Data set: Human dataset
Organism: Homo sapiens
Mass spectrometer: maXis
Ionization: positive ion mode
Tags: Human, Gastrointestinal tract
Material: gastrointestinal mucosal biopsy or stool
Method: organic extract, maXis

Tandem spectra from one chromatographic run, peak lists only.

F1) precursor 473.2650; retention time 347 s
++++, 50-100% | 433.230
+++, 20-50% | 313.274
++, 5-20% | 415.225; 120.966; 314.268; 290.929; 174.137; 145.993; 195.001; 405.157; 467.198; 308.940; 449.197; 434.236; 433.338; 364.966; 393.168; 232.085

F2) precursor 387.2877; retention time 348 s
++++, 50-100% | 315.135; 175.015
+++, 20-50% | 231.076
++, 5-20% | 176.018; 316.138; 259.073; 371.200; 241.063; 229.060; 177.020; 147.116
+, 0-5% | 317.139; 249.084; 372.200; 213.028; 262.990; 268.040; 315.233

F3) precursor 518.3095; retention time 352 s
++++, 50-100% | 459.238
+++, 20-50% | 104.104; 313.266
++, 5-20% | 460.240; 146.978; 518.309
+, 0-5% | 314.269; 184.069; 461.243; 478.317; 415.212; 105.108; 479.321; 162.942; 176.988; 515.803

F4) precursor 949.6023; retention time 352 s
++++, 50-100% | 496.329
+++, 20-50% | 497.331; 184.070
++, 5-20% | 104.104
+, 0-5% | 498.333; 478.318; 479.321; 185.073

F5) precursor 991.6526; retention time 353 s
++++, 50-100% | 496.332; 497.333; 184.070
+++, 20-50% | 104.105; 991.648; 478.318; 498.333
++, 5-20% | 497.064; 479.321; 510.342; 599.424; 185.072
+, 0-5% | 258.104; 313.265; 105.107; 499.335; 600.427; 511.345

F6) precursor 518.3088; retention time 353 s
++++, 50-100% | 459.238
+++, 20-50% | 104.104; 146.978; 460.240; 313.266
++, 5-20% | 518.308
+, 0-5% | 314.268; 461.242; 478.316; 184.069; 415.211; 105.108; 176.987; 479.322; 240.094; 162.942; 198.964

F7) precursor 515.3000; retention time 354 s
++++, 50-100% | 459.237
+++, 20-50% | 104.104; 313.266
++, 5-20% | 146.978; 460.240; 478.316
+, 0-5% | 184.069; 314.269; 479.320; 162.942; 180.953; 449.185; 240.092; 334.950; 485.765; 478.246; 415.211; 515.302

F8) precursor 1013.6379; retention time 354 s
++++, 50-100% | 518.314; 104.105
+++, 20-50% | 459.242; 519.317
++, 5-20% | 496.331; 1013.637; 460.245; 184.071; 520.319
+, 0-5% | 515.305; 1011.133; 763.470; 762.967; 510.347; 515.806; 478.320; 105.108; 198.086

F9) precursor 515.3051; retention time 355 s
++++, 50-100% | 459.241
+++, 20-50% | 104.105; 313.269
++, 5-20% | 146.980; 460.244; 478.322
+, 0-5% | 184.070; 314.272; 162.944; 415.213; 515.305; 479.322; 240.095; 449.189; 180.954; 478.253; 485.767; 163.014

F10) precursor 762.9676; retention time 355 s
++++, 50-100% | 104.106
+++, 20-50% | 515.303; 518.313; 459.241; 515.806
++, 5-20% | 478.322; 485.767; 184.070; 762.967; 496.333; 519.318; 313.270; 516.309; 460.242; 479.322; 240.094; 510.349; 497.338

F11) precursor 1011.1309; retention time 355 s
++++, 50-100% | 518.313
+++, 20-50% | 104.105; 459.241
++, 5-20% | 519.316; 496.330
+, 0-5% | 460.242; 510.347; 515.303; 105.109; 763.471; 762.969; 184.071; 1011.130; 515.808; 520.320; 497.332; 763.969; 146.979

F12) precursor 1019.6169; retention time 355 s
++++, 50-100% | 496.332
+++, 20-50% | 184.070; 104.105; 497.336
++, 5-20% | 478.321; 991.660; 673.232; 518.312; 498.338
+, 0-5% | 378.982; 992.659; 519.316; 520.321; 185.074; 552.251; 674.235; 510.345; 105.109

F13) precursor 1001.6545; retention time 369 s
++++, 50-100% | 522.355
+++, 20-50% | 523.358
++, 5-20% | 184.073; 104.107
+, 0-5% | 524.359; 504.344; 505.345; 480.343; 185.076

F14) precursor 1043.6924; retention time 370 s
++++, 50-100% | 522.352
+++, 20-50% | 523.353; 184.072; 1043.691
++, 5-20% | 104.106; 504.339; 524.355
+, 0-5% | 505.341; 625.446; 523.099; 185.074; 536.364

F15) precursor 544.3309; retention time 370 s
++++, 50-100% | 485.258
+++, 20-50% | 104.106; 486.260
++, 5-20% | 146.980; 544.330; 339.286; 487.263
+, 0-5% | 340.288; 441.230; 504.336; 184.070; 105.109; 505.341; 162.945; 475.207; 339.214; 176.991; 541.824

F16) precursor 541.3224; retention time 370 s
++++, 50-100% | 485.258
+++, 20-50% | 104.106
++, 5-20% | 339.285; 146.980; 486.260; 504.337
+, 0-5% | 184.071; 475.207; 541.322; 339.217; 340.288; 441.229; 505.340; 240.096; 105.108; 511.785; 445.265; 504.267

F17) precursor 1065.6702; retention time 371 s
++++, 50-100% | 544.331
+++, 20-50% | 104.106; 485.257; 545.334; 522.348
++, 5-20% | 1065.671; 486.261; 184.071; 546.336
+, 0-5% | 523.349; 536.364; 105.109; 541.323; 1043.689; 1063.161; 802.495; 544.402; 541.822

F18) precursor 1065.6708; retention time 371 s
++++, 50-100% | 544.331
+++, 20-50% | 104.106; 485.257; 545.334
++, 5-20% | 522.349; 1065.670; 486.260; 184.071; 546.335
+, 0-5% | 536.362; 523.350; 105.108; 504.337; 541.324; 487.263; 1043.689; 801.988; 146.981

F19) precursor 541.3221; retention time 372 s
++++, 50-100% | 485.258
+++, 20-50% | 104.106; 339.285
++, 5-20% | 146.979; 486.260; 504.336; 184.071
+, 0-5% | 475.206; 505.341; 340.286; 162.944; 240.098; 541.320; 339.216; 441.230; 212.050; 176.991; 511.789

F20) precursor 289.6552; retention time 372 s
++++, 50-100% | 184.070; 124.997; 256.000
+++, 20-50% | 237.990; 199.937; 181.023; 196.928; 240.098; 259.007; 258.000; 214.936; 104.105; 206.922
++, 5-20% | 213.939; 170.910; 223.996; 178.915; 269.001

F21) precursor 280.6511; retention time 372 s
++++, 50-100% | 184.071; 136.929; 162.945; 124.998; 112.989; 180.954; 118.919
+++, 20-50% | 104.105; 210.965; 154.941; 228.971; 166.058; 130.999; 198.966
++, 5-20% | 223.131; 172.948; 149.019; 163.951

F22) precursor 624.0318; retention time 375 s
++++, 50-100% | 622.028
++, 5-20% | 540.005; 477.986
+, 0-5% | 558.014; 393.969; 475.991; 624.031; 455.985; 413.974; 415.970; 331.952; 541.007; 289.943; 353.953; 351.959; 457.981

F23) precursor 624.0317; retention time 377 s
++++, 50-100% | 622.029
++, 5-20% | 540.005; 477.988
+, 0-5% | 558.015; 475.993; 393.970; 624.032; 331.952; 455.985; 415.972; 413.977; 541.007; 351.959; 289.944; 269.937; 333.948

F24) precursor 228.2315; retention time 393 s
++++, 50-100% | 228.231
++, 5-20% | 100.931; 135.947; 114.972; 128.944; 117.934; 163.940; 148.087; 145.929; 105.074; 145.957; 175.093; 98.963; 128.964; 126.972; 144.154; 144.955; 141.068

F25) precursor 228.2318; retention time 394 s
++++, 50-100% | 228.231
++, 5-20% | 118.941; 145.930; 100.931; 186.219; 148.087; 114.090; 184.207; 185.211; 123.120; 163.939; 118.923; 201.891; 95.980; 98.961; 156.894; 143.970; 147.078

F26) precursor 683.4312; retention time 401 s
++++, 50-100% | 683.431
+, 0-5% | 243.118; 184.072; 230.112; 554.137; 622.137; 341.301; 622.026; 445.981; 562.535; 186.024; 199.098; 373.210; 306.882; 373.975; 347.029; 401.916; 169.027

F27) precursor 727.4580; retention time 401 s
++++, 50-100% | 727.458
+, 0-5% | 313.277; 469.229; 435.185; 169.026; 621.116; 293.248; 619.888; 318.211; 258.899; 246.192; 247.207; 129.063; 273.972; 528.696; 601.325; 724.505; 133.100

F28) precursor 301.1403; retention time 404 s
++++, 50-100% | 136.931; 154.941
+++, 20-50% | 118.920; 192.957; 299.348; 172.951; 210.969; 228.976
++, 5-20% | 174.946; 184.072; 190.871; 187.942; 133.103; 271.981; 298.347; 159.193; 187.231; 208.898

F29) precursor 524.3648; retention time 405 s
++++, 50-100% | 184.072
+++, 20-50% | 524.364
++, 5-20% | 104.105; 341.300; 124.998; 185.074; 506.353
+, 0-5% | 258.106; 342.303; 166.060; 507.357; 105.108; 229.924; 285.951

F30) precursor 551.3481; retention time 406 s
++++, 50-100% | 551.348
++, 5-20% | 184.071; 506.352; 104.105
+, 0-5% | 465.237; 240.098; 524.364; 282.005; 254.955; 156.074; 507.356; 375.995; 199.092; 539.256; 526.252; 489.281; 341.301; 378.984

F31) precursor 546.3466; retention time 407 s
++++, 50-100% | 487.274
+++, 20-50% | 104.105; 488.277
++, 5-20% | 341.300; 146.980; 546.346
+, 0-5% | 489.280; 342.302; 247.201; 184.071; 506.352; 121.063; 133.083; 291.228; 176.990; 443.245; 105.110; 165.088

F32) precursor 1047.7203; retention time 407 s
++++, 50-100% | 524.365
+++, 20-50% | 525.368; 184.071
++, 5-20% | 1047.721; 104.106
+, 0-5% | 526.369; 506.353; 507.356; 627.462; 538.380; 185.074

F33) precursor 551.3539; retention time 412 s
++++, 50-100% | 551.353; 367.319
+++, 20-50% | 184.073
++, 5-20% | 368.322; 155.010; 173.020; 380.314; 293.280
+, 0-5% | 381.318; 168.004; 465.240; 106.051; 185.075; 137.132; 229.927; 149.136; 156.076; 98.984

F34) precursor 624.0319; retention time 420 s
++++, 50-100% | 622.029
++, 5-20% | 540.004; 477.988
+, 0-5% | 558.015; 393.969; 475.992; 455.986; 624.032; 331.953; 415.971; 413.975; 351.959; 541.006; 289.941; 457.983; 395.966; 290.928

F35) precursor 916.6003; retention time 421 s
++++, 50-100% | 466.328
+++, 20-50% | 467.331; 294.314
++, 5-20% | 312.325; 448.319; 392.290; 295.316; 468.332; 423.285; 449.324
+, 0-5% | 313.327; 155.010; 393.294; 142.026; 170.201; 293.203; 469.289; 155.038

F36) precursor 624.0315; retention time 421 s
++++, 50-100% | 622.028
++, 5-20% | 540.004; 477.988
+, 0-5% | 558.015; 393.969; 475.992; 624.032; 455.985; 413.975; 415.970; 331.953; 351.959; 289.943; 541.008

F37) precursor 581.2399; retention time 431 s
++++, 50-100% | 581.239
+++, 20-50% | 393.086; 346.175
++, 5-20% | 525.173; 217.159; 394.085; 218.158; 469.116; 193.125; 334.172; 526.177; 239.050; 200.121; 219.173; 147.118; 220.179; 167.981; 295.106

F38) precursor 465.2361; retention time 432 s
++++, 50-100% | 465.236
++, 5-20% | 409.173; 294.314; 410.178; 463.301; 309.121; 161.097
+, 0-5% | 339.285; 353.111; 292.295; 169.022; 203.008; 204.015; 137.062; 307.122; 124.028; 463.202; 145.098

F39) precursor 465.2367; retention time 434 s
++++, 50-100% | 465.236
++, 5-20% | 409.172; 294.315; 353.108; 463.205
+, 0-5% | 172.991; 310.308; 295.316; 463.300; 169.026; 185.967; 309.123; 310.122; 414.935; 313.326; 411.174; 217.035; 123.117

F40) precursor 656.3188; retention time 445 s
++++, 50-100% | 313.117; 543.186; 599.251
+++, 20-50% | 369.182; 544.182; 181.024; 656.325; 487.125; 331.129; 283.107
++, 5-20% | 600.252; 314.122; 185.080; 227.045; 257.054; 370.191; 184.073; 601.254

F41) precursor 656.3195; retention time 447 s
++++, 50-100% | 543.189; 369.181
+++, 20-50% | 181.024; 599.249; 313.121; 544.189; 283.105; 185.075; 600.257
++, 5-20% | 656.313; 227.052; 184.073; 653.420; 370.186; 182.026; 515.957; 305.362; 218.091

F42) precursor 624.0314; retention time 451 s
++++, 50-100% | 622.029
++, 5-20% | 540.004; 477.987
+, 0-5% | 558.015; 455.986; 624.031; 393.969; 475.992; 415.971; 413.975; 331.952; 541.007; 289.942; 351.960

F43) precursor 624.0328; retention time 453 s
++++, 50-100% | 622.028
++, 5-20% | 540.005; 477.988
+, 0-5% | 558.014; 475.992; 393.970; 455.986; 624.031; 413.975; 415.970; 331.954; 541.007; 289.943; 351.960; 457.983; 478.986; 353.954; 269.936

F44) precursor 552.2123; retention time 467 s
++++, 50-100% | 285.953; 229.927; 247.937
+++, 20-50% | 211.915; 369.339; 212.923
++, 5-20% | 227.949; 230.935; 239.949; 209.940; 257.959; 255.941; 286.950; 200.944; 242.959; 202.940; 228.941; 171.918

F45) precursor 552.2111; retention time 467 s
++++, 50-100% | 285.952; 229.928; 211.916
+++, 20-50% | 247.938; 239.947; 242.955; 212.922; 227.948; 257.957; 255.945
++, 5-20% | 209.937; 210.934; 230.934; 202.939; 184.927; 207.948; 245.955; 185.120

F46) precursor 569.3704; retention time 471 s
++++, 50-100% | 282.126; 184.019; 319.155
+++, 20-50% | 113.975; 188.014; 284.137; 202.030; 283.131; 435.177; 299.125; 142.008; 170.000; 343.214; 490.006; 301.138; 307.230; 326.193; 186.000

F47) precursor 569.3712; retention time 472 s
++++, 50-100% | 282.125; 184.020; 142.005
+++, 20-50% | 253.966; 233.103; 283.133; 301.141; 226.068; 284.140; 155.986; 319.147; 170.002; 302.149; 321.236; 172.971; 361.174; 199.109; 559.531

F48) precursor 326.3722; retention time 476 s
++++, 50-100% | 326.373; 186.218
++, 5-20% | 109.099; 207.895; 290.910; 95.092; 147.124; 232.864; 308.262; 111.012; 187.219; 233.890; 267.841; 185.128; 151.986; 133.094; 193.087; 223.059

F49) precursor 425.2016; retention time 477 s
++++, 50-100% | 425.201; 365.181
+++, 20-50% | 281.126
++, 5-20% | 309.123; 207.054; 366.186; 327.131
+, 0-5% | 282.128; 383.195; 369.140; 157.009; 138.999; 127.987; 213.042; 113.977; 225.068; 131.980; 186.944

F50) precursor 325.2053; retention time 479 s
++++, 50-100% | 186.217
+++, 20-50% | 159.098; 245.879; 145.176; 212.880; 163.035; 187.149; 217.059; 179.029; 109.099; 149.126; 303.167; 161.128; 174.054; 182.021; 218.849; 123.110; 181.081

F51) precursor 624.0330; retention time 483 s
++++, 50-100% | 622.029
++, 5-20% | 540.005; 477.987
+, 0-5% | 558.014; 393.968; 475.992; 455.986; 624.032; 331.952; 413.975; 415.971; 351.961; 541.007; 289.943; 269.936; 290.926

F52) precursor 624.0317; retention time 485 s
++++, 50-100% | 622.029
++, 5-20% | 540.005; 477.987
+, 0-5% | 558.016; 393.971; 475.992; 455.986; 624.033; 413.976; 541.007; 331.953; 415.972; 351.959; 289.944; 457.980; 269.936

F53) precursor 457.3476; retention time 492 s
++++, 50-100% | 457.348
++, 5-20% | 343.189; 103.062; 271.101; 112.997; 172.144; 170.863; 270.947; 130.999; 258.810; 169.025; 179.068; 364.198; 137.127; 161.077; 174.003; 124.090; 208.029

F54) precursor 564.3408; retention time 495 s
++++, 50-100% | 219.174
+++, 20-50% | 260.164; 217.158
++, 5-20% | 346.176; 220.176; 261.168; 203.141; 221.181; 201.127
+, 0-5% | 161.093; 389.069; 347.173; 508.212; 189.122; 341.926; 210.038; 213.054; 347.210

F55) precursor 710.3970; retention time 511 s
++++, 50-100% | 383.167
+++, 20-50% | 382.166; 384.167; 208.016; 225.021
++, 5-20% | 385.162; 313.086; 235.042; 165.970; 126.986; 274.061; 234.031; 282.105; 206.040; 196.016; 164.996; 311.070; 151.992

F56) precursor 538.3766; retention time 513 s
++++, 50-100% | 397.359
+++, 20-50% | 497.272; 398.362; 498.271
++, 5-20% | 136.068; 216.114; 252.049; 485.237; 249.179; 135.925; 168.063; 109.126; 497.348; 144.045; 167.032; 251.043; 275.111; 133.059

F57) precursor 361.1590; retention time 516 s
++++, 50-100% | 154.996; 130.997; 170.991; 185.007; 189.002; 169.010; 165.016; 151.003; 192.999
+++, 20-50% | 140.984; 142.996; 203.009; 184.981; 205.013; 176.990; 182.992; 164.993; 150.978

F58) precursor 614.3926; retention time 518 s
++++, 50-100% | 334.156
+++, 20-50% | 335.161; 277.086; 295.097
++, 5-20% | 278.092; 332.139; 275.070; 337.164; 352.168; 238.062; 224.047; 333.146; 336.164; 353.174; 264.078; 198.031; 291.100; 250.062

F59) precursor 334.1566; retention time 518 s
++++, 50-100% | 170.993; 189.003; 174.988; 157.017; 184.982; 165.018; 142.998
+++, 20-50% | 199.022; 167.033; 154.997; 169.013; 152.997; 146.993; 198.999; 185.008; 151.006; 131.000; 182.994

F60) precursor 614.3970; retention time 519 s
++++, 50-100% | 334.159
+++, 20-50% | 335.164; 295.098; 278.093
++, 5-20% | 238.064; 332.143; 275.073; 277.089; 333.148; 337.165; 264.080; 291.104; 170.002; 352.169; 289.085; 224.047; 269.082; 330.130
